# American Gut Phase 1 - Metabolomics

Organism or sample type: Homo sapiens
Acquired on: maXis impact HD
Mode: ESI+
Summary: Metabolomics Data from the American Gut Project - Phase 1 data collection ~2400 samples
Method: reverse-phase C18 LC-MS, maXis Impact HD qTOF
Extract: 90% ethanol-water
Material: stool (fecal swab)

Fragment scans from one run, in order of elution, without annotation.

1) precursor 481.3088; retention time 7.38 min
**above 33% of base peak** 283.263 481.307
**8-33%** 89.060 133.086 177.109 284.266
**below 8%** 199.126 221.137 239.231 240.239

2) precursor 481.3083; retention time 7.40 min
**above 33% of base peak** 283.262 481.308
**8-33%** 133.086 284.266
**below 8%** 89.061 177.110 199.124 221.138 239.236 479.331

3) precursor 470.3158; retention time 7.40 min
**above 33% of base peak** 283.263
**8-33%** 284.264 470.317
**below 8%** 89.060 95.089 133.085 135.117 177.110 239.233 377.212

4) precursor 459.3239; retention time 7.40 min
**above 33% of base peak** 283.263
**8-33%** 89.060 133.085 177.110
**below 8%** 109.100 124.076 283.182 284.265 457.352

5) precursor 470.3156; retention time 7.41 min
**above 33% of base peak** 283.263
**8-33%** 239.238 284.265 470.317
**below 8%** 89.061 109.103 133.083 232.130 254.141 285.276

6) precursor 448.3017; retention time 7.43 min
**above 33% of base peak** 283.262
**8-33%** 123.112 125.094 145.103 177.116 183.173 188.103 233.219 284.269
**below 8%** 83.088

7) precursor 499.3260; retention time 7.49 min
**above 33% of base peak** 499.323
**8-33%** 381.319
**below 8%** 81.071 133.086 177.142 201.112 213.183 309.279 480.387 497.354

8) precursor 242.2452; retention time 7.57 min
**above 33% of base peak** 242.246
**8-33%** 85.104
**below 8%** 111.080 111.898 155.180 196.042 204.085

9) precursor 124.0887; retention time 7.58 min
**above 33% of base peak** 124.087
**8-33%** 123.096 124.041
**below 8%** 124.114

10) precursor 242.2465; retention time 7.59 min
**above 33% of base peak** 242.249
**8-33%** 83.088
**below 8%** 84.081 85.098 95.049 95.091 123.117 188.081 194.185 202.111

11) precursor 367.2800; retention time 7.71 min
**above 33% of base peak** 367.285
**8-33%** 149.137 217.150 219.087 320.227 349.310 365.290
**below 8%** 147.026 265.256 348.231

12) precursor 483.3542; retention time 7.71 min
**above 33% of base peak** 481.349
**below 8%** 87.043 89.060 165.095 177.110 197.156 199.084 231.875 358.389 412.189

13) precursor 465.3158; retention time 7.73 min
**above 33% of base peak** 83.087 98.985 147.113 165.091 332.092 406.297 426.340 463.281 463.322 463.360

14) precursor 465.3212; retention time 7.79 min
**above 33% of base peak** 465.315
**8-33%** 113.133 133.101 173.133 189.127 405.297 462.425
**below 8%** 109.103 147.112 216.188

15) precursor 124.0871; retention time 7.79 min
**above 33% of base peak** 124.087
**8-33%** 123.090
**below 8%** 124.003 124.040

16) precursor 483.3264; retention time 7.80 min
**above 33% of base peak** 481.343 483.327
**8-33%** 80.054 89.063 481.545
**below 8%** 107.084 182.159 247.253 267.071 276.041

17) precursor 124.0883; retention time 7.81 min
**above 33% of base peak** 124.087
**below 8%** 84.045

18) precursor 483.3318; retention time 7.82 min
**above 33% of base peak** 481.349 483.330
**8-33%** 481.255
**below 8%** 148.059 151.076 151.097 175.142 313.268 339.262 481.560

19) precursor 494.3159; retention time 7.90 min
**above 33% of base peak** 311.293
**8-33%** 89.061 133.085 177.109 297.277 312.296 494.315
**below 8%** 95.088 171.138 313.297

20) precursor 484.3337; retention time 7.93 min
**above 33% of base peak** 311.293
**8-33%** 133.085 312.295
**below 8%** 95.085 177.106 268.271 313.298 481.257 481.355 481.539

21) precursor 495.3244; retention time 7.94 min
**above 33% of base peak** 311.293 495.323
**8-33%** 89.059 133.086 312.298
**below 8%** 87.046 131.066 177.112 221.137 493.356

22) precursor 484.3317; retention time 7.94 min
**above 33% of base peak** 311.293
**8-33%** 89.061 312.298
**below 8%** 83.085 95.085 111.118 133.085 188.106 249.262 267.268

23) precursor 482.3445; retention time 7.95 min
**above 33% of base peak** 311.292
**8-33%** 89.061 312.295
**below 8%** 85.102 95.085 133.083 166.090 267.270 313.309 333.184

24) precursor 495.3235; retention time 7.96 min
**above 33% of base peak** 495.322
**8-33%** 311.294
**below 8%** 87.045 89.057 133.085 177.111 188.101 199.126 221.140 312.298

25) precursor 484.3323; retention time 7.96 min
**above 33% of base peak** 311.294
**8-33%** 312.295
**below 8%** 85.105 89.061 123.116 144.076 188.102 377.213 481.352 482.342

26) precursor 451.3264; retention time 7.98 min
**above 33% of base peak** 133.085 311.294
**8-33%** 89.061 98.986 177.110 312.298
**below 8%** 109.100 249.256 267.276 397.242

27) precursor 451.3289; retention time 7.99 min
**above 33% of base peak** 311.292
**8-33%** 89.059 133.085 177.111 183.173 312.298
**below 8%** 97.099 221.139 267.272 415.247

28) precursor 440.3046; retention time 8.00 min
**above 33% of base peak** 95.087 109.106 267.264 311.294 312.299 438.506
**8-33%** 156.099 177.102 189.090 313.087

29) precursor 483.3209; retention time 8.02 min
**above 33% of base peak** 76.939 84.091 153.001 175.138 203.176 304.060 313.273 439.855 464.154 481.367

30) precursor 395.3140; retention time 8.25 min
**above 33% of base peak** 85.098 166.164 183.118 203.183 296.298 327.963 375.321 393.213 393.301 393.332

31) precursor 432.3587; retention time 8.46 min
**above 33% of base peak** 98.984 191.107 432.355
**8-33%** 151.074 154.168 164.083 167.068 189.092 210.990 415.355

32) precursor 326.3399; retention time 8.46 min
**above 33% of base peak** 326.338
**8-33%** 265.107 284.296 324.314
**below 8%** 90.061 111.119 181.946 256.269 285.303 295.223

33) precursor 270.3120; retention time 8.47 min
**above 33% of base peak** 112.121 230.138

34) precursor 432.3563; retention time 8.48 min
**above 33% of base peak** 98.985 191.107 432.356
**8-33%** 159.075 164.082 166.162 180.984 192.109 210.996 267.171

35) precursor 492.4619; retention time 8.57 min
**above 33% of base peak** 224.158 421.170 447.411 492.458
**8-33%** 107.066 188.084 373.188 399.351 410.234 469.305

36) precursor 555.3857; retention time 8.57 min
**above 33% of base peak** 555.391
**8-33%** 173.155 237.179 311.289
**below 8%** 123.072 280.264 283.213 297.266 538.396 553.501

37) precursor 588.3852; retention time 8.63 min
**above 33% of base peak** 588.386
**8-33%** 115.113 117.090 175.131 227.197 233.174 586.410
**below 8%** 115.076 200.175 228.201

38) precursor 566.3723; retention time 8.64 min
**above 33% of base peak** 566.371
**8-33%** 227.198
**below 8%** 109.104 199.168 228.202 255.231 282.310 283.264 309.327 564.352

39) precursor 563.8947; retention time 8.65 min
**above 33% of base peak** 227.200 563.897
**8-33%** 228.205 255.234 282.279 283.289 311.312 328.330 560.370 561.332

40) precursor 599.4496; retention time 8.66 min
**above 33% of base peak** 599.453
**8-33%** 115.113
**below 8%** 133.084 173.153 185.137 214.153 231.196 243.173 429.269 596.422

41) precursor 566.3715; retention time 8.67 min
**above 33% of base peak** 566.375
**8-33%** 227.200 255.234 282.277 299.302 563.369 564.400
**below 8%** 141.169 283.279 310.318

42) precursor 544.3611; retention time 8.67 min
**above 33% of base peak** 544.361
**8-33%** 227.199
**below 8%** 89.065 108.086 199.175 228.210 282.277 443.285 541.871 542.381

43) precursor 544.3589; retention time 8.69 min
**above 33% of base peak** 544.356
**8-33%** 227.200 542.374
**below 8%** 186.124 227.071 229.123 251.167 262.830 413.243 494.016

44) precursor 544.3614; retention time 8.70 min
**above 33% of base peak** 544.360
**8-33%** 117.093 123.082 175.131 186.114 227.199 228.203 328.337 541.369 542.436

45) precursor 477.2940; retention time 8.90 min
**above 33% of base peak** 98.984
**8-33%** 116.995 147.117 253.043 267.174 365.167 431.348 436.357 475.310
**below 8%** 435.365

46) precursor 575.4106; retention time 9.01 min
**above 33% of base peak** 117.091 175.134
**8-33%** 99.081 115.075 157.108 186.122 215.149 233.174 244.162 573.359

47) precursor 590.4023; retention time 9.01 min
**above 33% of base peak** 590.407
**8-33%** 117.092 186.126 255.231 313.200 587.553 588.397
**below 8%** 501.310 563.410 587.375

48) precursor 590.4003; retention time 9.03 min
**above 33% of base peak** 590.399
**8-33%** 99.083 175.139 186.121 227.202 228.827 244.165 309.331 371.248 587.549

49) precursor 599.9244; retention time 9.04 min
**above 33% of base peak** 227.198 255.231
**8-33%** 79.057 87.043 133.086 235.069 359.240 509.274 557.156 596.398

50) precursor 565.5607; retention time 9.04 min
**above 33% of base peak** 117.092 282.278 310.307 565.563
**8-33%** 175.134 227.214 281.305 299.305 309.320 311.326

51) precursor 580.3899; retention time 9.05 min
**above 33% of base peak** 580.390
**8-33%** 81.030 115.072 117.092 227.201 228.203 233.164 255.243 256.235 282.278

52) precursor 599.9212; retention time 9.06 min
**above 33% of base peak** 227.203 255.232
**8-33%** 87.072 133.094 271.177 283.252 449.323 509.331 513.322 591.890

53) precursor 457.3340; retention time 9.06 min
**above 33% of base peak** 102.955 171.012 175.055 206.054 243.189 243.288 311.297 353.234 455.297 455.350

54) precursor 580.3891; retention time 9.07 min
**above 33% of base peak** 580.389
**8-33%** 81.033 227.201 255.230
**below 8%** 98.984 175.131 186.125 267.178 324.282 578.405

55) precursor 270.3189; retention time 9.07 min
**above 33% of base peak** 101.071 105.071 113.132 200.133 213.109 243.897 254.250

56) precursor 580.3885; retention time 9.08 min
**above 33% of base peak** 580.389
**8-33%** 117.094 310.306
**below 8%** 81.033 227.199 233.173 255.242 282.286 284.269 324.295

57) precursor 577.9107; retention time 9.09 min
**above 33% of base peak** 115.074 117.090 175.132 215.147 233.177 255.229 324.292 389.266 575.369 575.407

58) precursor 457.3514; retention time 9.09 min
**above 33% of base peak** 457.345
**8-33%** 151.077 205.154 455.321
**below 8%** 132.103 155.123 188.043 190.166 239.115 455.559

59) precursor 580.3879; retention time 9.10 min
**above 33% of base peak** 580.390
**8-33%** 282.280
**below 8%** 81.031 175.133 186.123 299.258 577.406 577.505 577.914 578.413

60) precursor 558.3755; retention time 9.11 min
**above 33% of base peak** 558.377
**8-33%** 124.087 227.193 255.230
**below 8%** 87.046 123.090 125.072 555.430 556.373 556.526

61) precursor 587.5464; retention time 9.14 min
**above 33% of base peak** 587.548
**8-33%** 117.092 558.028 586.046
**below 8%** 146.107 175.130 176.138 233.168 334.239 585.380

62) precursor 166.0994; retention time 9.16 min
**above 33% of base peak** 124.086 166.098
**below 8%** 80.948 84.046 125.090 148.085 149.069 149.090 150.063

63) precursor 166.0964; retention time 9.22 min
**above 33% of base peak** 124.085 166.097
**below 8%** 84.043 124.110 125.085 149.066

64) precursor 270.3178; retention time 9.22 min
**above 33% of base peak** 270.315
**below 8%** 84.091 85.102 99.122 113.112 116.027 123.074 148.081 225.114 231.119

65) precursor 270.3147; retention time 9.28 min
**above 33% of base peak** 270.313
**below 8%** 138.134 212.115

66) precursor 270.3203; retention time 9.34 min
**above 33% of base peak** 85.102 98.070 99.118 103.041 133.069 213.116 239.141
**8-33%** 175.090 230.141

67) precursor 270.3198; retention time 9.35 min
**above 33% of base peak** 109.103 123.117 182.104 231.138 254.250

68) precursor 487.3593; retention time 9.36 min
**above 33% of base peak** 487.357
**8-33%** 81.068 109.103 189.166 341.351 359.153 427.343 485.357
**below 8%** 85.103 143.126

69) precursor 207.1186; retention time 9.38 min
**above 33% of base peak** 148.083 165.113 166.101
**8-33%** 149.089 164.104 164.119

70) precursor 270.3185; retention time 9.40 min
**above 33% of base peak** 270.315
**below 8%** 85.098 92.037 157.011 174.062 186.121

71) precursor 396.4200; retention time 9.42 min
**above 33% of base peak** 396.424
**below 8%** 96.975 172.174 200.202 229.235 242.289 254.144 257.263 376.208 394.420

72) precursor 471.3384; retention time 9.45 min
**above 33% of base peak** 471.334
**8-33%** 104.990
**below 8%** 85.952 93.071 106.000 171.101 246.049 369.341 402.679 469.305

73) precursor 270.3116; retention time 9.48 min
**above 33% of base peak** 270.314
**8-33%** 230.139
**below 8%** 85.101 115.878 124.084 156.010 192.139 222.066 226.098 227.219

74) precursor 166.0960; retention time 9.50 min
**above 33% of base peak** 124.087 166.096
**below 8%** 83.060 107.059 124.060 125.072 125.090 126.075 148.084 164.126

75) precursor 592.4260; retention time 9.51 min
**above 33% of base peak** 227.195 236.237 283.262 310.311 592.422
**8-33%** 255.229 282.282 313.268 589.391 590.072

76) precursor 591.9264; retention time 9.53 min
**above 33% of base peak** 214.112 227.200 231.087 255.236 283.264 310.317 589.359 590.363 590.403 591.928

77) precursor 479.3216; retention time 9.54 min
**above 33% of base peak** 98.984
**8-33%** 87.045 116.992 209.135 254.048 256.271 267.167 311.129 311.299 435.355

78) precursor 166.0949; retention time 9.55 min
**above 33% of base peak** 124.086 166.096
**below 8%** 81.044 83.062 84.049 84.066 123.094 125.069 125.092 148.086

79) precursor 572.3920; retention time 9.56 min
**above 33% of base peak** 572.389
**8-33%** 272.185 283.267 569.911 570.322 570.408
**below 8%** 227.203 256.230 569.315 569.404

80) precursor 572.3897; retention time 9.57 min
**above 33% of base peak** 572.388
**8-33%** 227.193 569.312 569.912 570.414 570.546
**below 8%** 124.087 312.254 569.630 570.047

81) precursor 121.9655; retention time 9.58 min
**above 33% of base peak** 121.965
**8-33%** 107.059
**below 8%** 83.061 95.061

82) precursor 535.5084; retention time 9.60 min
**above 33% of base peak** 535.507
**8-33%** 281.288 282.279 299.300 532.343 532.409 533.344
**below 8%** 85.104 223.187 299.978

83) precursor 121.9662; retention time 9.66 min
**above 33% of base peak** 121.967
**8-33%** 79.057 83.059

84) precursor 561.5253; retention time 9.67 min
**above 33% of base peak** 559.383 559.517
**8-33%** 124.085 195.152 268.135 282.276 457.269 516.319 528.242 559.336

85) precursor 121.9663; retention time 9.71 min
**above 33% of base peak** 121.967
**below 8%** 95.061 103.956

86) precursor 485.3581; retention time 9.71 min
**above 33% of base peak** 485.356
**8-33%** 79.059 260.850 418.805 482.311
**below 8%** 465.315 467.363 481.013 481.210 483.249

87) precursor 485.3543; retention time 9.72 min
**above 33% of base peak** 485.352
**below 8%** 104.993 251.180 318.837 319.836 437.325 446.968 451.312 468.371 483.362

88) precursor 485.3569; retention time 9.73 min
**above 33% of base peak** 485.360
**below 8%** 104.992 204.135 208.978 239.149 311.841 399.314 472.255 482.506 483.295

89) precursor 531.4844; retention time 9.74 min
**above 33% of base peak** 531.489
**8-33%** 117.092 218.916 529.545
**below 8%** 118.002 399.812 401.237 485.288 485.359 529.308

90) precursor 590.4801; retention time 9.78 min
**above 33% of base peak** 587.546 590.476
**8-33%** 587.418 588.577 588.883
**below 8%** 90.978 96.092 184.064 335.217 548.310

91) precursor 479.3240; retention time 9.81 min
**above 33% of base peak** 98.985 479.326
**8-33%** 124.940 205.078 457.346
**below 8%** 80.950 90.976 162.099 382.042 465.370

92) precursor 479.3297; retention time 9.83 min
**above 33% of base peak** 98.986 124.936
**8-33%** 85.099 161.018 171.096 180.087 311.145 345.231 453.129 476.426

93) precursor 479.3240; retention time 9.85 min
**above 33% of base peak** 479.326
**8-33%** 98.982 267.169 311.137
**below 8%** 124.939 165.092 227.187 240.159 424.073 477.444

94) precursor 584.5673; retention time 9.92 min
**above 33% of base peak** 101.069 566.553 567.545 582.375 582.872
**8-33%** 252.267 280.303 563.550 568.593 581.575

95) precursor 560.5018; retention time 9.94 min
**above 33% of base peak** 560.498
**8-33%** 171.121 173.134 282.274 416.247 493.253 515.332 547.602 557.357 558.423

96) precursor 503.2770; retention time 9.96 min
**above 33% of base peak** 503.281
**8-33%** 300.125 366.181 500.380 501.222 501.344 501.521
**below 8%** 215.011 457.271 485.364

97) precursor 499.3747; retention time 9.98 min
**above 33% of base peak** 499.373
**8-33%** 104.993 496.570
**below 8%** 140.062 355.045 396.298 399.230 457.280 496.326 496.826

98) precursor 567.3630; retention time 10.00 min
**above 33% of base peak** 499.372 500.380
**8-33%** 104.993 264.268 282.282 310.318 311.309 439.348 508.313 565.559

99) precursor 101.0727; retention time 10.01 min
**above 33% of base peak** 101.072
**below 8%** 101.112

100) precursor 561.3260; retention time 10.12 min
**above 33% of base peak** 559.386 559.515 561.326
**8-33%** 139.071 326.892 380.385 479.660 517.394 555.804 558.439

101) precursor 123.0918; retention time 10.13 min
**above 33% of base peak** 123.093
**below 8%** 105.955

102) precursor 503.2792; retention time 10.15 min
**above 33% of base peak** 503.284
**8-33%** 148.007 245.110 457.270 501.385
**below 8%** 432.978 437.199 457.190 487.270 501.458

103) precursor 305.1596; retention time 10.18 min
**above 33% of base peak** 305.157
**8-33%** 190.018
**below 8%** 91.055 166.120 168.031 170.027 191.018 212.236 258.008 285.299

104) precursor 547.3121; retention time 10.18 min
**above 33% of base peak** 479.323 547.318
**8-33%** 211.042 213.973 417.247 480.316 480.355 482.346 545.325 545.411

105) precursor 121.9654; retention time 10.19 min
**above 33% of base peak** 121.966
**below 8%** 80.050 82.057 103.959

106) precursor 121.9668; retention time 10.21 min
**above 33% of base peak** 121.966
**below 8%** 103.949

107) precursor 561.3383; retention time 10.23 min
**above 33% of base peak** 559.384 559.519
**8-33%** 81.033 495.351 515.327 559.325
**below 8%** 83.086 170.030 268.961 512.864

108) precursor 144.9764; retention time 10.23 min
**above 33% of base peak** 121.966
**8-33%** 131.962

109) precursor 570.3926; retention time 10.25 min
**above 33% of base peak** 568.567 570.395
**8-33%** 115.098 158.965 227.191 264.111 390.010 478.437 567.573 567.899

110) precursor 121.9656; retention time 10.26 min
**above 33% of base peak** 121.966
**below 8%** 103.954 105.862

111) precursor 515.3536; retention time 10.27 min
**above 33% of base peak** 515.353
**8-33%** 158.964 229.079 512.524
**below 8%** 270.318 352.007 354.966 470.306 489.807 513.513

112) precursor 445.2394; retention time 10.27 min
**above 33% of base peak** 443.298 443.339 445.241
**8-33%** 317.135 400.237
**below 8%** 140.071 275.090 327.976 399.243 425.304

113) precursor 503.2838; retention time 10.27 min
**above 33% of base peak** 503.280
**8-33%** 437.196 501.333 501.387
**below 8%** 147.013 213.212 399.238 457.277 458.286 501.762

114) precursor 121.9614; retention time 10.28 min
**above 33% of base peak** 108.947

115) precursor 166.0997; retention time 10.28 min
**above 33% of base peak** 124.087 166.098
**8-33%** 84.047
**below 8%** 83.064 107.061 125.092 125.859 149.078

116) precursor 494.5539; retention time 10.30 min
**above 33% of base peak** 90.975 104.990 138.955 140.068 158.966 175.146 226.953 421.283 453.006 456.416

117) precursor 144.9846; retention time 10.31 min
**above 33% of base peak** 121.966
**8-33%** 131.962 144.982
**below 8%** 123.965

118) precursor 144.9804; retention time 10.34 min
**above 33% of base peak** 121.966
**8-33%** 131.961 144.982
